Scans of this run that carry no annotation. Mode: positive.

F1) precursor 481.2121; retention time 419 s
- 75.0453 | 3
- 84.9910 | 3
- 90.9768 | 11
- 262.9904 | 3
- 345.1825 | 13
- 345.2380 | 100
- 346.1778 | 4
- 346.2418 | 14
- 363.1901 | 4
- 396.0142 | 4

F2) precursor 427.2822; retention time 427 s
- 62.9225 | 2
- 81.0702 | 10
- 83.0857 | 5
- 89.0600 | 3
- 95.0856 | 6
- 109.1015 | 4
- 123.1171 | 3
- 149.0965 | 50
- 149.1326 | 4
- 165.0913 | 91
- 166.0949 | 5
- 177.0925 | 3
- 191.1057 | 3
- 205.1221 | 20
- 310.0916 | 3
- 427.2815 | 100

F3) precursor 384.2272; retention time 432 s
- 69.0521 | 5
- 95.0861 | 7
- 152.9805 | 5
- 191.7818 | 5
- 221.1517 | 66
- 343.2229 | 64
- 384.2263 | 100

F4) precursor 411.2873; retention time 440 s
- 69.0703 | 7
- 80.9481 | 11
- 92.8869 | 5
- 106.0198 | 6
- 165.0383 | 6
- 216.9243 | 10
- 327.2309 | 13
- 411.2850 | 100

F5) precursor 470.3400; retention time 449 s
- 62.9210 | 2
- 87.8770 | 2
- 90.9767 | 3
- 128.1129 | 3
- 190.9229 | 3
- 321.2778 | 34
- 470.3365 | 100

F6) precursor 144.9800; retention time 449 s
- 62.9296 | 17
- 103.9557 | 10
- 120.9650 | 1
- 121.9663 | 100
- 144.9824 | 5

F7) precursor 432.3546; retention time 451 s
- 57.9242 | 2
- 95.0854 | 7
- 151.0754 | 100
- 152.0789 | 16
- 165.0915 | 11
- 166.0944 | 3
- 181.2225 | 2
- 215.9718 | 2
- 243.1201 | 2
- 432.3521 | 2

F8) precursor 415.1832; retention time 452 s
- 90.9768 | 10
- 97.0650 | 18
- 109.0647 | 8
- 142.1135 | 4
- 147.1169 | 4
- 152.0779 | 5
- 161.8887 | 5
- 247.2389 | 4
- 333.6991 | 5
- 347.1970 | 100
- 351.1100 | 5

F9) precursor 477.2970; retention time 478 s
- 62.0326 | 5
- 123.1169 | 23
- 124.1201 | 7
- 162.0085 | 7
- 336.8745 | 7
- 341.2438 | 29
- 477.2945 | 100

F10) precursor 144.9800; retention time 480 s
- 62.9296 | 18
- 103.9557 | 11
- 121.9664 | 100
- 122.9706 | 1
- 144.9825 | 6

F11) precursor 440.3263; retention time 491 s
- 90.9768 | 3
- 158.0339 | 18
- 158.9636 | 2
- 305.2821 | 11
- 440.3268 | 100

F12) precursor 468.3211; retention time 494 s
- 56.9554 | 1
- 67.9645 | 1
- 68.9571 | 1
- 172.0496 | 9
- 173.0572 | 2
- 187.0365 | 2
- 213.0890 | 3
- 236.2234 | 1
- 253.7426 | 2
- 319.2619 | 18
- 354.6772 | 2
- 468.3214 | 100

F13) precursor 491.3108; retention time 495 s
- 65.8995 | 3
- 76.9601 | 3
- 82.9453 | 5
- 90.9768 | 19
- 156.9388 | 4
- 223.7464 | 4
- 312.3463 | 4
- 341.2436 | 23
- 346.7721 | 4
- 491.3108 | 100

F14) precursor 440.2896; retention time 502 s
- 90.9769 | 3
- 111.1338 | 2
- 172.0497 | 10
- 213.0901 | 3
- 291.2301 | 41
- 356.3690 | 2
- 372.8465 | 2
- 440.2851 | 100

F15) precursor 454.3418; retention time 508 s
- 172.0497 | 14
- 175.0972 | 1
- 191.0710 | 1
- 213.0892 | 3
- 256.8621 | 1
- 280.8672 | 1
- 305.2811 | 9
- 322.7615 | 1
- 340.6565 | 1
- 371.8712 | 1
- 454.3423 | 100

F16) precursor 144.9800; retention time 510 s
- 62.9296 | 19
- 103.9557 | 11
- 121.9663 | 100
- 122.9703 | 1
- 144.9823 | 5

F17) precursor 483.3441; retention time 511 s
- 64.9782 | 7
- 88.9610 | 5
- 184.8894 | 21
- 483.3404 | 100

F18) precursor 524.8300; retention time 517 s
- 62.0531 | 5
- 85.9125 | 5
- 139.0386 | 6
- 184.8893 | 100
- 252.8766 | 46
- 320.8638 | 12

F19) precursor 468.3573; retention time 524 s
- 50.9533 | 1
- 175.8583 | 2
- 186.0654 | 14
- 198.1064 | 2
- 225.1782 | 2
- 305.2809 | 9
- 468.3573 | 100

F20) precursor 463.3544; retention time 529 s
- 64.9779 | 8
- 65.9081 | 6
- 65.9319 | 5
- 90.9768 | 30
- 148.9346 | 6
- 289.7112 | 7
- 306.6996 | 6
- 364.7127 | 7
- 463.3542 | 100

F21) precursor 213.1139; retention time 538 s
- 88.0758 | 13
- 88.8634 | 5
- 145.0432 | 8
- 149.9404 | 6
- 195.1303 | 8
- 213.1133 | 100

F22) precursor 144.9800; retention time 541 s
- 62.9295 | 19
- 103.9556 | 11
- 121.9662 | 100
- 144.9822 | 6

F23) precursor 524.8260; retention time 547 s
- 69.0621 | 5
- 80.0858 | 5
- 80.9481 | 5
- 101.1314 | 5
- 141.9256 | 5
- 143.0643 | 5
- 184.8892 | 100
- 252.8761 | 63
- 320.8640 | 31

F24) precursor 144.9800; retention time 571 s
- 62.9295 | 19
- 103.9557 | 12
- 121.9663 | 100
- 122.9698 | 1
- 131.9620 | 1
- 144.9824 | 5

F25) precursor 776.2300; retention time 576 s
- 73.0472 | 50
- 79.0210 | 3
- 91.0575 | 100
- 149.0451 | 13
- 167.0558 | 33
- 223.0640 | 33
- 225.0436 | 28
- 268.9799 | 5
- 281.0516 | 13
- 285.0096 | 50
- 286.0091 | 5
- 297.0810 | 4
- 299.0616 | 83
- 300.0627 | 9
- 342.9996 | 3
- 355.0706 | 78
- 356.0707 | 5
- 359.0279 | 38
- 360.0266 | 3
- 371.1020 | 21
- 373.0818 | 4
- 429.0892 | 16

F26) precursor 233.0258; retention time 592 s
- 74.9558 | 6
- 87.9771 | 69
- 104.0085 | 100
- 105.0035 | 12
- 147.0140 | 14
- 174.1276 | 8

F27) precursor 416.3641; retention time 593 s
- 150.0677 | 12
- 151.0755 | 100
- 152.0807 | 5
- 177.0909 | 6
- 184.8893 | 3
- 191.1068 | 18
- 192.1109 | 4
- 205.1227 | 6
- 339.8620 | 4
- 346.8756 | 3
- 416.3654 | 38

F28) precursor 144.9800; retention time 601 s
- 62.9295 | 20
- 80.9396 | 1
- 103.9556 | 11
- 121.9662 | 100
- 122.9699 | 1
- 144.9823 | 6

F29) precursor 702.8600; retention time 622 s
- 90.9768 | 58
- 158.9645 | 69
- 226.9520 | 100
- 310.3641 | 5
- 362.9261 | 9
- 543.0184 | 5
- 579.1608 | 4

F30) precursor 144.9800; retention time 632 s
- 62.9296 | 18
- 103.9557 | 11
- 121.9663 | 100
- 122.9700 | 1
- 144.9824 | 6

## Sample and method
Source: Rattus norvegicus
Instrument: Q Exactive
Preparation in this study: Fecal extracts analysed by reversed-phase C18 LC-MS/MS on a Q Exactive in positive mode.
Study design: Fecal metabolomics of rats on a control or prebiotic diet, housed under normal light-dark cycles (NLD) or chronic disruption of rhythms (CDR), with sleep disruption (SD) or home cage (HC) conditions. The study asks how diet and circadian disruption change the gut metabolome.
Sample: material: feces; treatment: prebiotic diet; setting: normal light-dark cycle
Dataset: ONR Primary - Rat - fecal
Accession: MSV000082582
